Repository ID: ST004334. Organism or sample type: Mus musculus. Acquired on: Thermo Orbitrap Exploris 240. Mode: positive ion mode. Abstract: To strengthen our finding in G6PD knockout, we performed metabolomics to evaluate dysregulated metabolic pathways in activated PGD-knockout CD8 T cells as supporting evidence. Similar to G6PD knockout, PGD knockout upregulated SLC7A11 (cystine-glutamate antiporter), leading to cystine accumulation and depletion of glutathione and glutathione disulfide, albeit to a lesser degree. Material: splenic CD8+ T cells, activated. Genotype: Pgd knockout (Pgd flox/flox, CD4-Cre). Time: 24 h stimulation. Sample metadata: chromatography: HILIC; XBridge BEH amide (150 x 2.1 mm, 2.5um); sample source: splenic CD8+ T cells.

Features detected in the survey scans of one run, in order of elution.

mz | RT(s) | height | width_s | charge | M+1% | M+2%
504.390 | 144 | 8.5e4 | 4 | - | - | -
332.295 | 144 | 8.1e4 | 5 | - | - | -
190.071 | 144 | 7.8e4 | 4 | - | - | -
309.279 | 144 | 7.6e4 | 7 | - | - | -
378.265 | 144 | 7.5e4 | 4 | - | - | -
150.044 | 144 | 7.4e4 | 4 | - | - | -
653.126 | 144 | 6.7e4 | 7 | - | - | -
328.249 | 144 | 5.9e4 | 4 | - | - | -
298.083 | 145 | 6.3e5 | 6 | - | - | -
271.227 | 145 | 4.2e5 | 5 | - | - | -
299.080 | 145 | 3.9e5 | 7 | - | - | -
262.253 | 145 | 3.5e5 | 6 | - | - | -
250.180 | 145 | 2.7e5 | 5 | - | - | -
281.051 | 145 | 2.6e5 | 9 | - | - | -
407.280 | 145 | 2.5e5 | 5 | - | - | -
434.170 | 145 | 2.1e5 | 6 | 1 | 47 | -
354.337 | 145 | 1.9e5 | 10 | - | - | -
224.063 | 145 | 1.9e5 | 8 | - | - | -
579.106 | 145 | 1.7e5 | 7 | 1 | 47 | -
281.247 | 145 | 1.4e5 | 12 | - | - | -
329.154 | 145 | 1.4e5 | 5 | - | - | -
381.316 | 145 | 1.4e5 | 5 | - | - | -
324.327 | 145 | 1.4e5 | 7 | - | - | -
340.322 | 145 | 1.3e5 | 7 | - | - | -
478.236 | 145 | 1.3e5 | 5 | - | - | -
274.253 | 145 | 1.2e5 | 5 | - | - | -
225.060 | 145 | 1.2e5 | 7 | - | - | -
452.338 | 145 | 1.2e5 | 5 | - | - | -
387.209 | 145 | 1.2e5 | 4 | - | - | -
439.426 | 145 | 1.1e5 | 6 | - | - | -
403.248 | 145 | 1.1e5 | 6 | - | - | -
168.055 | 145 | 1.1e5 | 6 | - | - | -
248.237 | 145 | 9.8e4 | 5 | - | - | -
253.158 | 145 | 8.1e4 | 4 | - | - | -
491.232 | 145 | 7.5e4 | 4 | - | - | -
380.352 | 145 | 5.5e4 | 4 | - | - | -
286.253 | 145 | 4.6e5 | 6 | 1 | 17 | -
433.178 | 145 | 3.5e5 | 6 | 1 | 23 | 29
369.352 | 145 | 3.1e5 | 6 | 1 | 29 | -
384.348 | 145 | 2.7e5 | 7 | - | - | -
255.232 | 145 | 2.7e5 | 7 | - | - | -
342.337 | 145 | 2.2e5 | 7 | - | - | -
232.136 | 145 | 2.2e5 | 5 | - | - | -
434.384 | 145 | 1.7e5 | 7 | - | - | -
447.101 | 145 | 1.7e5 | 5 | - | - | -
595.615 | 145 | 1.6e5 | 4 | - | - | -
482.382 | 145 | 1.5e5 | 5 | - | - | -
314.305 | 145 | 1.5e5 | 12 | - | - | -
305.247 | 145 | 1.4e5 | 6 | - | - | -
314.233 | 145 | 1.4e5 | 5 | - | - | -
377.046 | 145 | 1.4e5 | 5 | - | - | -
350.292 | 145 | 1.2e5 | 5 | - | - | -
463.378 | 145 | 1.2e5 | 11 | - | - | -
311.258 | 145 | 1.1e5 | 8 | - | - | -
411.395 | 145 | 9.9e4 | 7 | - | - | -
267.232 | 145 | 9.9e4 | 11 | - | - | -
444.380 | 145 | 9.0e4 | 4 | - | - | -
332.120 | 145 | 8.2e4 | 4 | - | - | -
345.185 | 145 | 7.7e4 | 4 | - | - | -
310.311 | 147 | 6.8e5 | 6 | 1 | 14 | 8
296.295 | 147 | 5.4e5 | 7 | - | - | -
450.380 | 147 | 4.8e5 | 10 | 1 | 22 | -
228.196 | 147 | 3.4e5 | 6 | - | - | -
406.353 | 147 | 3.0e5 | 5 | - | - | -
227.128 | 147 | 2.7e5 | 7 | - | - | -
197.117 | 147 | 2.6e5 | 12 | - | - | -
478.411 | 147 | 2.6e5 | 7 | 1 | 28 | -
399.251 | 147 | 2.2e5 | 6 | - | - | -
505.088 | 147 | 2.2e5 | 8 | 1 | 34 | -
234.221 | 147 | 2.2e5 | 6 | - | - | -
226.180 | 147 | 2.2e5 | 5 | - | - | -
429.089 | 147 | 1.9e5 | 6 | - | - | -
173.132 | 147 | 1.7e5 | 5 | - | - | -
244.190 | 147 | 1.5e5 | 5 | - | - | -
283.227 | 147 | 1.5e5 | 7 | - | - | -
326.306 | 147 | 1.3e5 | 10 | - | - | -
389.327 | 147 | 1.3e5 | 5 | - | - | -
163.148 | 147 | 1.2e5 | 7 | - | - | -
241.216 | 147 | 1.2e5 | 6 | - | - | -
581.599 | 147 | 1.1e5 | 4 | - | - | -
221.153 | 147 | 1.1e5 | 13 | - | - | -
567.583 | 147 | 1.1e5 | 5 | - | - | -
431.385 | 147 | 1.1e5 | 5 | - | - | -
151.148 | 147 | 9.6e4 | 7 | - | - | -
191.179 | 147 | 9.1e4 | 6 | - | - | -
191.143 | 147 | 8.9e4 | 5 | - | - | -
319.227 | 147 | 7.7e4 | 5 | - | - | -
413.197 | 147 | 7.3e4 | 5 | - | - | -
265.216 | 147 | 7.0e4 | 7 | - | - | -
246.185 | 147 | 6.2e4 | 5 | - | - | -
382.296 | 147 | 6.0e4 | 4 | - | - | -
165.163 | 147 | 5.7e4 | 7 | - | - | -
238.253 | 147 | 4.7e5 | 5 | - | - | -
522.437 | 147 | 3.9e5 | 7 | 1 | 29 | -
364.343 | 147 | 3.6e5 | 10 | - | - | -
213.185 | 147 | 3.2e5 | 5 | - | - | -
255.195 | 147 | 3.2e5 | 7 | - | - | -
251.164 | 147 | 2.9e5 | 11 | - | - | -
268.263 | 147 | 2.7e5 | 6 | - | - | -
291.116 | 147 | 2.2e5 | 6 | - | - | -
308.168 | 147 | 2.2e5 | 5 | - | - | -
127.112 | 147 | 2.1e5 | 16 | - | - | -
246.221 | 147 | 1.5e5 | 8 | - | - | -
295.227 | 147 | 1.1e5 | 12 | - | - | -
461.384 | 147 | 1.1e5 | 4 | - | - | -
370.259 | 147 | 1.1e5 | 8 | - | - | -
157.086 | 147 | 9.2e4 | 13 | - | - | -
237.185 | 147 | 7.9e4 | 11 | - | - | -
392.374 | 147 | 7.8e4 | 6 | - | - | -
181.158 | 147 | 6.9e4 | 5 | - | - | -
242.211 | 147 | 6.7e4 | 4 | - | - | -
214.216 | 147 | 6.6e4 | 5 | - | - | -
553.567 | 147 | 5.7e4 | 4 | - | - | -
321.243 | 147 | 4.6e4 | 5 | - | - | -
350.327 | 148 | 5.1e5 | 9 | - | - | -
282.279 | 148 | 4.8e5 | 7 | 1 | 11 | -
433.352 | 148 | 4.7e5 | 5 | 1 | 21 | -
242.247 | 148 | 3.7e5 | 5 | - | - | -
258.221 | 148 | 3.7e5 | 7 | - | - | -
245.128 | 148 | 2.3e5 | 6 | - | - | -
312.291 | 148 | 2.2e5 | 7 | - | - | -
237.148 | 148 | 1.9e5 | 12 | - | - | -
352.321 | 148 | 1.6e5 | 7 | - | - | -
387.215 | 148 | 1.5e5 | 4 | - | - | -
302.196 | 148 | 1.2e5 | 16 | - | - | -
378.358 | 148 | 1.2e5 | 6 | - | - | -
228.232 | 148 | 1.2e5 | 6 | - | - | -
182.154 | 148 | 1.2e5 | 5 | - | - | -
241.179 | 148 | 1.2e5 | 10 | - | - | -
347.316 | 148 | 1.1e5 | 7 | - | - | -
577.520 | 148 | 5.4e4 | 4 | - | - | -
278.248 | 148 | 4.0e4 | 4 | - | - | -
391.342 | 149 | 6.5e5 | 5 | 1 | 19 | -
330.228 | 149 | 5.9e5 | 6 | 1 | 11 | -
484.191 | 149 | 3.1e5 | 5 | - | - | -
566.463 | 149 | 3.0e5 | 8 | 1 | 33 | -
599.391 | 149 | 2.7e5 | 6 | 1 | 30 | -
123.117 | 149 | 2.5e5 | 9 | - | - | -
333.300 | 149 | 2.4e5 | 8 | - | - | -
294.152 | 149 | 2.3e5 | 6 | - | - | -
121.101 | 149 | 1.6e5 | 17 | - | - | -
137.096 | 149 | 1.2e5 | 12 | - | - | -
275.258 | 149 | 1.2e5 | 6 | - | - | -
218.190 | 149 | 8.5e4 | 7 | - | - | -
235.133 | 149 | 7.6e4 | 5 | - | - | -
436.400 | 149 | 6.7e4 | 5 | - | - | -
220.169 | 149 | 5.9e4 | 6 | - | - | -
304.264 | 149 | 5.1e4 | 4 | - | - | -
195.137 | 150 | 5.5e5 | 6 | - | - | -
295.261 | 150 | 3.2e5 | 5 | - | - | -
167.143 | 150 | 3.1e5 | 6 | - | - | -
319.284 | 150 | 2.9e5 | 7 | - | - | -
185.153 | 150 | 2.6e5 | 6 | - | - | -
300.216 | 150 | 2.5e5 | 5 | - | - | -
313.322 | 150 | 1.6e5 | 4 | - | - | -
367.336 | 150 | 1.5e5 | 5 | - | - | -
399.311 | 150 | 1.4e5 | 4 | - | - | -
284.259 | 150 | 1.2e5 | 6 | - | - | -
356.280 | 150 | 1.2e5 | 8 | - | - | -
327.228 | 150 | 1.2e5 | 8 | - | - | -
422.385 | 150 | 1.2e5 | 6 | - | - | -
414.406 | 150 | 1.1e5 | 4 | - | - | -
701.232 | 150 | 1.1e5 | 7 | - | - | -
421.353 | 150 | 1.0e5 | 4 | - | - | -
295.190 | 150 | 9.4e4 | 13 | - | - | -
165.127 | 150 | 7.0e4 | 12 | - | - | -
402.228 | 150 | 6.5e4 | 4 | - | - | -
211.096 | 150 | 4.4e4 | 4 | - | - | -
213.148 | 151 | 6.2e5 | 6 | - | - | -
230.175 | 151 | 4.7e5 | 6 | - | - | -
203.139 | 151 | 1.9e5 | 5 | - | - | -
431.069 | 151 | 1.7e5 | 8 | - | - | -
328.321 | 151 | 1.5e5 | 14 | - | - | -
298.274 | 151 | 1.4e5 | 7 | - | - | -
247.226 | 151 | 1.3e5 | 6 | - | - | -
149.132 | 151 | 7.3e4 | 9 | - | - | -
284.186 | 151 | 6.9e4 | 5 | - | - | -
408.369 | 153 | 6.8e5 | 8 | 1 | 21 | -
652.295 | 153 | 4.4e5 | 5 | 1 | 38 | -
226.159 | 153 | 3.4e5 | 5 | 1 | 21 | 28
181.122 | 153 | 3.4e5 | 10 | - | - | -
276.232 | 153 | 3.3e5 | 6 | - | - | -
400.306 | 153 | 3.2e5 | 5 | - | - | -
610.489 | 153 | 3.2e5 | 6 | 1 | 36 | -
398.342 | 153 | 2.8e5 | 6 | - | - | -
291.253 | 153 | 1.9e5 | 5 | - | - | -
308.280 | 153 | 1.9e5 | 5 | - | - | -
466.411 | 153 | 1.8e5 | 6 | - | - | -
244.154 | 153 | 1.8e5 | 5 | - | - | -
204.174 | 153 | 1.8e5 | 9 | - | - | -
216.159 | 153 | 1.7e5 | 7 | - | - | -
768.554 | 153 | 1.6e5 | 4 | - | - | -
223.169 | 153 | 1.4e5 | 10 | - | - | -
254.248 | 153 | 1.4e5 | 7 | - | - | -
225.148 | 153 | 1.2e5 | 10 | - | - | -
258.170 | 153 | 1.1e5 | 7 | - | - | -
153.127 | 153 | 9.5e4 | 8 | - | - | -
179.106 | 153 | 8.7e4 | 18 | - | - | -
794.571 | 153 | 7.8e4 | 4 | - | - | -
283.190 | 153 | 7.6e4 | 11 | - | - | -
267.195 | 153 | 7.6e4 | 12 | - | - | -
796.587 | 153 | 7.3e4 | 4 | - | - | -
351.330 | 153 | 6.9e4 | 5 | - | - | -
309.206 | 153 | 6.6e4 | 8 | - | - | -
207.174 | 153 | 6.5e4 | 6 | - | - | -
325.201 | 153 | 6.1e4 | 9 | - | - | -
304.212 | 153 | 5.3e4 | 7 | - | - | -
397.201 | 154 | 3.9e5 | 7 | 1 | 23 | -
295.118 | 154 | 3.7e5 | 7 | - | - | -
554.176 | 154 | 3.0e5 | 5 | 1 | 43 | -
367.132 | 154 | 2.8e5 | 5 | - | - | -
171.101 | 154 | 2.7e5 | 7 | - | - | -
628.195 | 154 | 2.6e5 | 6 | - | - | -
199.133 | 154 | 2.5e5 | 6 | - | - | -
510.437 | 154 | 2.4e5 | 5 | - | - | -
654.516 | 154 | 2.2e5 | 5 | - | - | -
463.131 | 154 | 2.2e5 | 6 | - | - | -
125.096 | 154 | 1.6e5 | 15 | - | - | -
335.279 | 154 | 1.6e5 | 7 | - | - | -
169.086 | 154 | 1.6e5 | 22 | - | - | -
225.185 | 154 | 1.6e5 | 10 | - | - | -
141.091 | 154 | 1.5e5 | 16 | - | - | -
267.159 | 154 | 1.4e5 | 11 | - | - | -
410.348 | 154 | 1.2e5 | 4 | - | - | -
153.091 | 154 | 1.2e5 | 15 | - | - | -
407.337 | 154 | 1.1e5 | 5 | - | - | -
239.200 | 154 | 1.1e5 | 10 | - | - | -
332.207 | 154 | 1.1e5 | 6 | - | - | -
289.100 | 154 | 8.9e4 | 4 | - | - | -
217.104 | 154 | 8.6e4 | 8 | - | - | -
535.215 | 154 | 8.3e4 | 5 | - | - | -
300.290 | 154 | 8.1e4 | 8 | - | - | -
286.274 | 154 | 8.1e4 | 4 | - | - | -
192.138 | 154 | 7.8e4 | 8 | - | - | -
318.191 | 154 | 7.7e4 | 6 | - | - | -
271.190 | 154 | 7.1e4 | 10 | - | - | -
253.227 | 154 | 7.0e4 | 4 | - | - | -
646.286 | 154 | 6.9e4 | 4 | - | - | -
253.143 | 154 | 6.8e4 | 16 | - | - | -
346.223 | 154 | 6.6e4 | 14 | - | - | -
334.222 | 154 | 6.2e4 | 12 | - | - | -
272.222 | 154 | 5.8e4 | 14 | - | - | -
360.239 | 154 | 5.8e4 | 5 | - | - | -
256.190 | 154 | 5.2e4 | 6 | - | - | -
546.307 | 155 | 6.9e5 | 6 | 1 | 34 | -
502.281 | 155 | 5.4e5 | 6 | 1 | 29 | -
571.338 | 155 | 5.3e5 | 5 | 1 | 35 | -
626.485 | 155 | 4.8e5 | 5 | 1 | 33 | -
536.212 | 155 | 3.1e5 | 7 | 1 | 25 | -
204.105 | 155 | 3.1e5 | 5 | - | - | -
532.328 | 155 | 2.9e5 | 4 | - | - | -
453.168 | 155 | 2.6e5 | 6 | - | - | -
177.091 | 155 | 2.5e5 | 6 | - | - | -
239.163 | 155 | 1.9e5 | 13 | - | - | -
212.149 | 155 | 1.8e5 | 8 | - | - | -
167.106 | 155 | 1.8e5 | 8 | - | - | -
185.117 | 155 | 1.6e5 | 8 | - | - | -
288.181 | 155 | 1.4e5 | 9 | - | - | -
135.080 | 155 | 1.4e5 | 10 | - | - | -
766.560 | 155 | 1.2e5 | 4 | - | - | -
530.312 | 155 | 1.2e5 | 6 | - | - | -
209.117 | 155 | 1.2e5 | 6 | - | - | -
139.112 | 155 | 1.0e5 | 21 | - | - | -
578.259 | 155 | 9.9e4 | 5 | - | - | -
280.191 | 155 | 9.5e4 | 5 | - | - | -
239.128 | 155 | 9.4e4 | 7 | - | - | -
527.312 | 155 | 9.1e4 | 7 | - | - | -
257.179 | 155 | 9.0e4 | 5 | - | - | -
188.128 | 155 | 8.1e4 | 5 | - | - | -
746.571 | 155 | 7.7e4 | 5 | - | - | -
606.291 | 155 | 7.2e4 | 5 | - | - | -
265.143 | 155 | 7.2e4 | 8 | - | - | -
179.143 | 155 | 6.5e4 | 12 | - | - | -
135.081 | 155 | 4.9e4 | 6 | - | - | -
413.779 | 156 | 5.6e5 | 6 | - | - | -
165.091 | 156 | 3.6e5 | 5 | - | - | -
415.777 | 156 | 3.6e5 | 6 | - | - | -
396.332 | 156 | 3.3e5 | 4 | - | - | -
411.781 | 156 | 2.8e5 | 6 | - | - | -
151.123 | 156 | 2.7e5 | 4 | - | - | -
357.049 | 156 | 2.2e5 | 7 | - | - | -
502.712 | 156 | 2.0e5 | 5 | - | - | -
399.763 | 156 | 1.8e5 | 6 | - | - | -
504.710 | 156 | 1.7e5 | 5 | - | - | -
209.165 | 156 | 1.6e5 | 4 | - | - | -
554.463 | 156 | 1.2e5 | 5 | - | - | -
401.762 | 156 | 1.1e5 | 5 | - | - | -
430.806 | 156 | 1.1e5 | 5 | - | - | -
211.169 | 156 | 1.1e5 | 14 | - | - | -
397.765 | 156 | 1.0e5 | 4 | - | - | -
215.164 | 156 | 1.0e5 | 5 | - | - | -
191.164 | 156 | 1.0e5 | 5 | - | - | -
417.776 | 156 | 8.9e4 | 5 | - | - | -
215.127 | 156 | 8.1e4 | 12 | - | - | -
193.158 | 156 | 8.1e4 | 11 | - | - | -
127.075 | 156 | 6.9e4 | 14 | - | - | -
260.185 | 156 | 6.1e4 | 11 | - | - | -
268.190 | 156 | 5.1e4 | 7 | - | - | -
445.234 | 157 | 6.9e5 | 5 | 1 | 22 | -
367.115 | 157 | 6.8e5 | 5 | - | - | -
183.101 | 157 | 6.1e5 | 5 | - | - | -
123.080 | 157 | 5.5e5 | 15 | - | - | -
242.211 | 157 | 5.1e5 | 5 | - | - | -
500.304 | 157 | 5.1e5 | 5 | 1 | 26 | -
310.830 | 157 | 5.0e5 | 7 | - | - | -
258.206 | 157 | 3.7e5 | 5 | - | - | -
192.102 | 157 | 3.6e5 | 5 | - | - | -
308.832 | 157 | 3.4e5 | 7 | - | - | -
341.872 | 157 | 2.6e5 | 7 | - | - | -
246.170 | 157 | 2.5e5 | 5 | - | - | -
486.285 | 157 | 2.2e5 | 5 | - | - | -
234.133 | 157 | 2.0e5 | 5 | - | - | -
262.165 | 157 | 2.0e5 | 5 | - | - | -
312.828 | 157 | 2.0e5 | 7 | - | - | -
339.874 | 157 | 1.8e5 | 6 | - | - | -
197.153 | 157 | 1.7e5 | 14 | - | - | -
454.375 | 157 | 1.3e5 | 5 | - | - | -
229.143 | 157 | 1.2e5 | 5 | - | - | -
328.877 | 157 | 1.2e5 | 6 | - | - | -
670.510 | 157 | 1.2e5 | 4 | - | - | -
290.196 | 157 | 1.2e5 | 6 | - | - | -
274.201 | 157 | 1.2e5 | 11 | - | - | -
564.244 | 157 | 1.1e5 | 8 | - | - | -
162.127 | 157 | 1.1e5 | 4 | - | - | -
522.286 | 157 | 1.1e5 | 4 | - | - | -
343.870 | 157 | 1.0e5 | 6 | - | - | -
546.401 | 157 | 1.0e5 | 4 | - | - | -
328.842 | 157 | 8.4e4 | 9 | - | - | -
274.165 | 157 | 8.2e4 | 5 | - | - | -
276.939 | 157 | 7.4e4 | 12 | - | - | -
598.490 | 157 | 7.4e4 | 6 | - | - | -
372.348 | 157 | 7.3e4 | 5 | - | - | -
330.875 | 157 | 6.1e4 | 4 | - | - | -
387.193 | 158 | 6.4e5 | 5 | 1 | 18 | -
211.133 | 158 | 4.4e5 | 12 | - | - | -
250.941 | 158 | 3.1e5 | 14 | - | - | -
224.186 | 158 | 2.2e5 | 5 | - | - | -
310.201 | 158 | 2.1e5 | 5 | - | - | -
440.359 | 158 | 1.9e5 | 6 | - | - | -
208.096 | 158 | 1.8e5 | 5 | - | - | -
482.294 | 158 | 1.7e5 | 4 | - | - | -
144.138 | 158 | 1.4e5 | 4 | - | - | -
324.163 | 158 | 7.3e4 | 5 | - | - | -
248.201 | 158 | 7.3e4 | 10 | - | - | -
176.071 | 159 | 5.8e5 | 6 | - | - | -
691.187 | 159 | 2.7e5 | 5 | - | - | -
357.088 | 159 | 2.2e5 | 4 | - | - | -
278.175 | 159 | 1.8e5 | 7 | - | - | -
464.283 | 159 | 1.5e5 | 4 | - | - | -
183.138 | 159 | 1.4e5 | 20 | - | - | -
254.175 | 159 | 9.8e4 | 12 | - | - | -
271.201 | 159 | 9.6e4 | 4 | - | - | -
590.427 | 159 | 8.5e4 | 4 | - | - | -
310.003 | 159 | 7.0e4 | 8 | - | - | -
297.133 | 160 | 5.2e5 | 6 | - | - | -
300.181 | 160 | 2.1e5 | 7 | - | - | -
193.086 | 160 | 1.7e5 | 5 | - | - | -
268.211 | 160 | 1.2e5 | 4 | - | - | -
498.400 | 160 | 9.4e4 | 7 | - | - | -
136.112 | 161 | 7.1e5 | 41 | - | - | -
628.500 | 161 | 6.8e5 | 6 | 1 | 31 | -
221.897 | 161 | 6.2e5 | 14 | - | - | -
330.191 | 161 | 4.1e5 | 5 | - | - | -
130.966 | 161 | 2.9e5 | 16 | - | - | -
252.939 | 161 | 2.9e5 | 14 | - | - | -
277.240 | 161 | 2.7e5 | 4 | - | - | -
265.137 | 161 | 1.4e5 | 4 | - | - | -
122.081 | 161 | 1.0e5 | 12 | - | - | -
143.106 | 161 | 7.0e4 | 16 | - | - | -
288.290 | 162 | 6.4e5 | 5 | - | - | -
672.526 | 162 | 5.3e5 | 5 | 1 | 36 | -
121.966 | 162 | 5.0e5 | 16 | - | - | -
335.106 | 162 | 4.6e5 | 12 | 1 | 16 | -
431.207 | 162 | 4.2e5 | 6 | - | - | -
212.897 | 162 | 3.0e5 | 13 | - | - | -
665.208 | 162 | 2.8e5 | 6 | 1 | 35 | -
484.384 | 162 | 2.7e5 | 5 | - | - | -
214.180 | 162 | 2.6e5 | 5 | - | - | -
123.964 | 162 | 1.9e5 | 17 | - | - | -
301.212 | 162 | 1.8e5 | 4 | - | - | -
634.453 | 162 | 1.6e5 | 4 | - | - | -
192.888 | 162 | 1.5e5 | 17 | - | - | -
169.122 | 162 | 1.5e5 | 21 | - | - | -
269.211 | 162 | 1.4e5 | 6 | - | - | -
223.895 | 162 | 1.3e5 | 13 | - | - | -
194.886 | 162 | 1.2e5 | 13 | - | - | -
701.231 | 162 | 1.1e5 | 6 | - | - | -
200.164 | 162 | 1.1e5 | 11 | - | - | -
542.426 | 162 | 1.0e5 | 6 | - | - | -
232.190 | 162 | 9.9e4 | 7 | - | - | -
198.185 | 162 | 8.1e4 | 4 | - | - | -
453.189 | 162 | 7.6e4 | 4 | - | - | -
218.154 | 162 | 7.4e4 | 7 | - | - | -
214.895 | 162 | 6.5e4 | 7 | - | - | -
254.937 | 162 | 6.2e4 | 8 | - | - | -
252.105 | 162 | 5.7e4 | 9 | - | - | -
309.114 | 163 | 7.1e5 | 8 | - | - | -
185.165 | 163 | 6.8e5 | 8 | - | - | -
182.165 | 163 | 4.5e5 | 6 | - | - | -
448.233 | 163 | 4.5e5 | 7 | 1 | 25 | -
